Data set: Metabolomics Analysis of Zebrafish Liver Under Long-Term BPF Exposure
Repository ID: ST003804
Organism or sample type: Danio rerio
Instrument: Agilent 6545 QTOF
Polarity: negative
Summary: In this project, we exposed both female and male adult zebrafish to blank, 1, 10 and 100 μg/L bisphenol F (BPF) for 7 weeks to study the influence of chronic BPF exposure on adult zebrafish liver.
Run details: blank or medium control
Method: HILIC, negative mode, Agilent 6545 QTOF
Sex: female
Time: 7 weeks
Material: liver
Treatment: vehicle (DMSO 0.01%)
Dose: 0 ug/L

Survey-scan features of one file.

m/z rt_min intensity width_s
153.0 4.93 1.4e3 8
492.9 4.93 1.3e3 11
414.9 4.95 4.9e3 11
116.1 4.95 4.8e3 7
135.9 4.95 1.9e3 15
290.0 4.95 1.4e3 8
596.8 4.95 7.8e2 11
373.0 4.97 6.8e2 8
255.2 4.98 2.0e3 100
114.1 5.00 2.4e3 8
282.1 5.02 8.7e2 9
173.1 5.02 7.9e2 7
171.1 5.03 7.6e2 7
163.0 5.03 7.3e2 12
131.0 5.07 1.3e3 12
99.0 5.08 3.2e3 8
163.0 5.08 7.3e2 57
97.0 5.10 9.9e3 8
138.0 5.10 1.0e3 9
330.9 5.10 9.1e2 8
208.9 5.12 2.9e4 11
286.9 5.12 3.9e3 12
229.0 5.12 1.9e3 11
312.9 5.12 1.1e3 10
210.9 5.13 1.0e4 12
227.0 5.13 5.2e3 13
288.9 5.13 1.7e3 11
211.9 5.13 1.0e3 11
212.0 5.13 1.0e3 10
99.0 5.13 7.8e2 18
292.1 5.23 7.7e2 19
135.0 5.25 2.6e3 9
317.0 5.27 8.1e2 7
135.9 5.30 2.0e3 50
518.8 5.30 1.5e3 24
517.9 5.30 7.2e2 24
391.0 5.30 6.9e2 11
310.1 5.32 1.7e3 8
338.9 5.32 1.5e3 26
397.9 5.37 1.0e3 24
180.1 5.38 2.0e3 7
187.1 5.38 8.1e2 8
337.9 5.40 2.7e3 27
354.0 5.40 1.2e3 8
414.9 5.42 5.6e3 23
596.8 5.42 7.4e2 22
534.8 5.42 6.7e2 22
396.9 5.43 4.1e3 24
552.8 5.43 7.6e2 22
336.9 5.45 1.1e4 26
474.8 5.45 7.2e3 23
232.9 5.45 2.5e3 52
335.9 5.45 2.1e3 26
91.0 5.45 2.1e3 11
97.0 5.45 1.7e3 53
473.8 5.45 1.5e3 23
413.9 5.45 1.2e3 25
440.9 5.45 8.5e2 25
398.9 5.45 7.6e2 23
395.9 5.48 9.9e2 24
570.8 5.48 6.9e2 22
165.0 5.50 1.9e3 7
137.9 5.50 8.7e2 51
310.9 5.52 2.0e3 26
292.9 5.52 1.5e3 24
492.9 5.52 1.3e3 24
416.9 5.52 1.2e3 25
370.9 5.52 1.1e3 25
510.9 5.52 7.0e2 25
280.1 5.53 1.4e4 7
102.1 5.55 1.2e3 8
317.0 5.57 2.0e3 8
135.0 5.58 4.9e3 9
239.0 5.58 1.2e3 8
335.0 5.58 1.1e3 7
366.1 5.60 1.2e3 11
535.0 5.63 1.0e3 8
361.0 5.65 1.1e4 7
167.0 5.65 8.4e3 7
89.0 5.65 5.4e3 5
360.0 5.65 2.3e3 7
367.1 5.65 2.1e3 6
283.0 5.65 2.0e3 8
439.0 5.65 1.9e3 7
113.0 5.67 1.7e3 14
278.1 5.67 1.1e3 11
215.0 5.67 1.1e3 8
154.0 5.67 7.3e2 8
391.1 5.73 4.2e3 8
383.1 5.73 8.5e2 10
390.1 5.73 8.3e2 9
565.1 5.73 8.2e2 11
203.1 5.75 1.5e5 9
415.1 5.75 5.6e3 7
487.1 5.75 1.2e3 10
171.0 5.75 1.1e3 10
403.0 5.77 2.0e4 10
402.0 5.77 3.7e3 11
307.0 5.77 2.5e3 10
99.0 5.77 1.8e3 11
